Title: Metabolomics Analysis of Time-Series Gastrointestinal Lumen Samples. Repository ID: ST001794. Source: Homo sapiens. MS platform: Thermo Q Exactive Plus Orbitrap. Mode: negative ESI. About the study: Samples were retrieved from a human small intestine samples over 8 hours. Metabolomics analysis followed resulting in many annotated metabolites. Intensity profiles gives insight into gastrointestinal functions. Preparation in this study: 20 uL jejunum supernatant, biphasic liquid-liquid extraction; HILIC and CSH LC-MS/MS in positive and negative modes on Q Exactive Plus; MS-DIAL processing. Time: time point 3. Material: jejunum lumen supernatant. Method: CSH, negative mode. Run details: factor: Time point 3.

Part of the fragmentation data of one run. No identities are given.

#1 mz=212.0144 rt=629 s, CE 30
92.0490 34
134.0264 5
136.0423 22
141.0000 34
146.0960 51
148.1116 100
156.0110 23

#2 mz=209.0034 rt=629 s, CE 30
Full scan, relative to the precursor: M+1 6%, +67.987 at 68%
84.9893 3
126.9997 100
141.0152 24
191.0546 4

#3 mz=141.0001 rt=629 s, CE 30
80.1660 88
81.1969 81
100.1442 85
101.6601 86
114.5108 100

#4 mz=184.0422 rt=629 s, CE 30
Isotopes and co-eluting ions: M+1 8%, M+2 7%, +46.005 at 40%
76.9685 8
94.9789 3
111.1292 1
166.0310 9
182.0259 3
184.0421 100

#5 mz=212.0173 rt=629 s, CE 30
92.0490 30
134.0263 5
136.0422 24
140.9999 32
146.0960 45
148.1117 100
156.0110 22

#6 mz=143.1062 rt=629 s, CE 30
112.3707 16
143.1064 100

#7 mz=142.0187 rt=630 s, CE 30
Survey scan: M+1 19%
78.7914 100

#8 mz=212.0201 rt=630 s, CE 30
92.0490 30
134.0267 8
136.0423 23
141.0000 31
146.0960 48
148.1116 100
156.0109 20

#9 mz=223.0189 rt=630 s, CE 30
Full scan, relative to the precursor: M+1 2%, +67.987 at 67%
99.0048 5
141.0154 100

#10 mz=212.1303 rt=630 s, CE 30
92.0490 33
134.0266 5
136.0422 22
141.0001 31
146.0960 47
148.1116 100
156.0109 21

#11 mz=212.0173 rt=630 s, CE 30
92.0491 30
134.0268 6
136.0424 20
141.0001 29
146.0960 50
148.1117 100
156.0111 21

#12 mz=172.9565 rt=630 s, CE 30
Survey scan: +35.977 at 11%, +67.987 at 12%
154.9458 100
172.9566 20

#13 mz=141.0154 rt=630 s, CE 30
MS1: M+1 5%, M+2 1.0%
77.2200 97
104.5373 100

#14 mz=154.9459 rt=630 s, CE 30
72.9915 25
73.0279 3
76.9693 1
115.9254 1
154.9459 100

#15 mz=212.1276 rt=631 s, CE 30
92.0490 30
134.0266 7
136.0422 23
140.9999 33
146.0959 44
148.1117 100
156.0111 21

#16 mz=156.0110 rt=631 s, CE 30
78.9718 2
79.9795 3
92.0490 49
156.0110 100

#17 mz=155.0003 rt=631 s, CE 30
72.9916 100
73.0279 12
74.9924 5
134.9864 7

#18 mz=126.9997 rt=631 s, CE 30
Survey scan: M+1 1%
84.3047 96
123.8173 100

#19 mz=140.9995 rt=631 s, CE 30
82.4273 100
111.6163 74
113.9714 87

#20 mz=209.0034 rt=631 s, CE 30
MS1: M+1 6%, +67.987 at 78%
84.9892 3
126.9997 100
127.0364 4
141.0152 19
166.9826 3

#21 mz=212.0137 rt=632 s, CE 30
92.0490 29
134.0266 5
136.0423 23
140.9999 36
146.0960 48
148.1116 100
156.0112 22
212.0130 8

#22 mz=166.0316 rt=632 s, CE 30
76.0397 85
164.0168 100
166.0319 100

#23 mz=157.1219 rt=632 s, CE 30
75.0072 31
89.0228 11
93.0527 4
98.9377 23
113.0958 4
113.9247 100
157.1219 92

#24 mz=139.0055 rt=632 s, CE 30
96.0795 3
96.9586 100
97.6014 3
139.0047 27

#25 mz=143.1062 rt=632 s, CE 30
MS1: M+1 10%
77.1269 16
78.4082 21
143.1065 100

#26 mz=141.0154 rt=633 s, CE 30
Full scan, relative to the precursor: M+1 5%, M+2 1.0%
88.7048 100
101.0320 90

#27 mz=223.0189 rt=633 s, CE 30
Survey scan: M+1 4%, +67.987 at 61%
99.0046 5
141.0154 100

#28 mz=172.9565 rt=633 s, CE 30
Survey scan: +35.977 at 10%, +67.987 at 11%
154.9459 100
172.9565 21

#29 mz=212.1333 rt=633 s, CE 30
92.0490 27
134.0263 5
136.0423 23
140.9999 33
146.0959 49
148.1117 100
156.0112 21

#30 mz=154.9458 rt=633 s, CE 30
72.9916 27
73.0278 6
74.9349 1
94.9790 1
154.9459 100

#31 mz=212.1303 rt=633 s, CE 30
92.0490 29
134.0265 5
136.0422 24
140.9999 34
146.0959 49
148.1117 100
156.0111 21
212.1312 6

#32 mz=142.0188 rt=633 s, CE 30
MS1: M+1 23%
95.3457 100

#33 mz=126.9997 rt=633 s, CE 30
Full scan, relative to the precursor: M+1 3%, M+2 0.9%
81.7868 96
88.7099 91
91.1768 100

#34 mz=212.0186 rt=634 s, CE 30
92.0490 28
134.0266 5
136.0420 25
141.0000 30
146.0960 48
148.1116 100
156.0109 24

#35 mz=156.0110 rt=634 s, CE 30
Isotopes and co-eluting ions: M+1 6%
78.9717 3
79.9794 3
92.0490 44
156.0110 100

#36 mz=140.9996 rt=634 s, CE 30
101.3285 100
107.3085 98

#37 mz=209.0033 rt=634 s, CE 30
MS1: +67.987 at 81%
99.0043 3
126.9997 100
127.0361 4
141.0154 20

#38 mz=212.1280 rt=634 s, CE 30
92.0491 31
134.0266 7
136.0422 25
141.0000 35
146.0960 48
148.1116 100
156.0109 21

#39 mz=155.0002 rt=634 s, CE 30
72.9915 100
73.0277 12
109.0040 5

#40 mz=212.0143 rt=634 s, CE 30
92.0490 31
134.0267 6
136.0424 22
140.9999 30
146.0960 44
148.1117 100
156.0108 22
